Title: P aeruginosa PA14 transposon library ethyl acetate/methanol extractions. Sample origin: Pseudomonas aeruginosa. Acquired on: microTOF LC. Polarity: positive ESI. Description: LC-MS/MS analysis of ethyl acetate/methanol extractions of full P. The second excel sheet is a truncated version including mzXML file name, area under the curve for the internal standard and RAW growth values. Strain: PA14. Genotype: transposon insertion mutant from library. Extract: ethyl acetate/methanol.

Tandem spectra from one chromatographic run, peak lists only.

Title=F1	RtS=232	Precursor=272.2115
130.0681 73
146.0639 99
148.0944 46
156.0847 44
159.0685 1000
160.0713 110
162.0544 43
168.0816 64
172.0755 584
173.0746 83
175.0620 127
183.0672 85
184.0759 604
185.0815 438
186.0953 148
187.0955 52
188.0972 47
189.0798 47
198.0976 84
270.1866 923

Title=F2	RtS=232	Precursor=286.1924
92.0569 241
133.9198 213
146.0614 500
147.0692 385
150.0602 144
158.0619 207
159.0681 907
160.0730 356
172.0780 506
174.0782 178
175.0619 689
176.0685 368
184.0763 1000
185.0870 305
186.0866 379
188.0732 557
190.0331 184
198.0908 896
199.0942 293
200.0839 184
201.0789 144
212.0536 190
215.9970 155
226.1271 276
228.1059 138
244.0473 253
270.1789 201
284.1657 155

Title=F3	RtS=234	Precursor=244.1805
158.0638 44
159.0697 1000
160.0713 118
172.0757 314
173.0816 64
186.0586 56

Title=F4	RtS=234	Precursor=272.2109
145.0475 52
147.0695 54
158.0578 56
159.0692 596
160.0746 101
161.0754 41
162.0577 133
168.0825 115
170.0571 66
172.0768 316
173.0793 183
175.0652 144
184.0769 803
185.0829 454
186.0876 150
188.0649 45
198.0915 91
216.1380 50
249.8271 50
270.1863 1000

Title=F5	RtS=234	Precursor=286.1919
120.0349 176
144.0475 399
146.0634 612
147.0618 404
158.0598 569
159.0676 840
160.0758 160
161.0774 245
162.0532 410
172.0756 867
173.0833 176
174.0597 197
175.0598 1000
176.0666 266
183.0694 186
184.0777 739
185.0820 420
186.0599 245
188.0615 255
198.0946 622
199.1023 298
202.0872 271
211.0982 186
212.1088 181
226.1276 213
228.1545 202
238.1591 160
240.1424 516

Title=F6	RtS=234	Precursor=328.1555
146.0279 107
172.0443 104
175.0808 91
180.0664 102
186.0773 115
187.0872 112
190.0334 168
191.0310 91
194.0824 120
201.0944 182
202.0994 86
208.0936 211
215.1127 195
219.0999 96
222.1009 96
229.1087 214
230.1131 91
238.1123 158
239.1182 91
245.1146 96
259.1153 267
268.1247 1000
269.1303 110
272.2021 99
275.1320 390
277.1320 102
280.1195 110
290.1526 136

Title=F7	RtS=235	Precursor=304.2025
91.0509 67
113.9073 62
132.0756 74
156.0771 84
158.0661 54
159.0655 167
162.0577 69
172.0745 180
173.0709 59
174.0573 170
176.0724 150
182.1078 64
183.0724 49
184.0755 199
188.0697 140
194.0113 99
198.0878 239
199.0689 57
200.0691 86
204.8113 64
212.0995 62
214.0814 52
226.1300 121
268.1651 113
286.1833 1000
286.9045 54
287.1857 195
302.1520 59

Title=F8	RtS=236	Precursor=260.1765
146.0617 121
147.0681 193
158.0607 88
159.0686 485
160.0725 52
162.0558 117
172.0763 175
175.0640 1000
176.0690 139
186.0898 136
188.0711 163

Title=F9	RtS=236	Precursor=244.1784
120.0489 85
131.0809 82
146.0587 73
158.0582 62
159.0686 1000
160.0723 135
163.0491 76
172.0738 259
173.0841 141
174.0832 82
175.0669 99
176.0605 107
184.0743 99
186.0603 504
187.0524 85
188.0737 59
201.0433 79
202.0784 121
212.0996 101
231.1005 54
241.7928 65

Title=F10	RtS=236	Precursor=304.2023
134.0603 52
158.0582 62
159.0689 514
160.0732 60
175.0629 65
176.0673 97
177.0769 106
184.0792 86
185.0815 59
186.0537 100
198.0929 244
199.0959 64
202.0875 49
254.1577 55
286.1825 1000
287.1875 183

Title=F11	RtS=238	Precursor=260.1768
130.0661 57
146.0609 96
147.0690 112
158.0620 120
159.0699 1000
160.0727 94
162.0565 166
172.0769 213
173.0809 52
175.0647 587
176.0699 92
186.0926 348
187.0951 48
188.0728 109

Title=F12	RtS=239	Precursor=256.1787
91.0571 243
144.0459 204
145.0899 138
146.0570 164
147.0653 197
158.0632 204
159.0703 1000
160.0760 132
162.0497 191
172.0791 737
174.0451 230
175.0633 533
176.0606 138
183.1104 191
184.0784 276
185.0875 164
186.0599 790
187.0976 151
188.0738 349
189.0826 309
192.0632 132
198.0944 217
200.0685 158
202.0931 151
211.0984 211
224.1099 164
242.1547 184
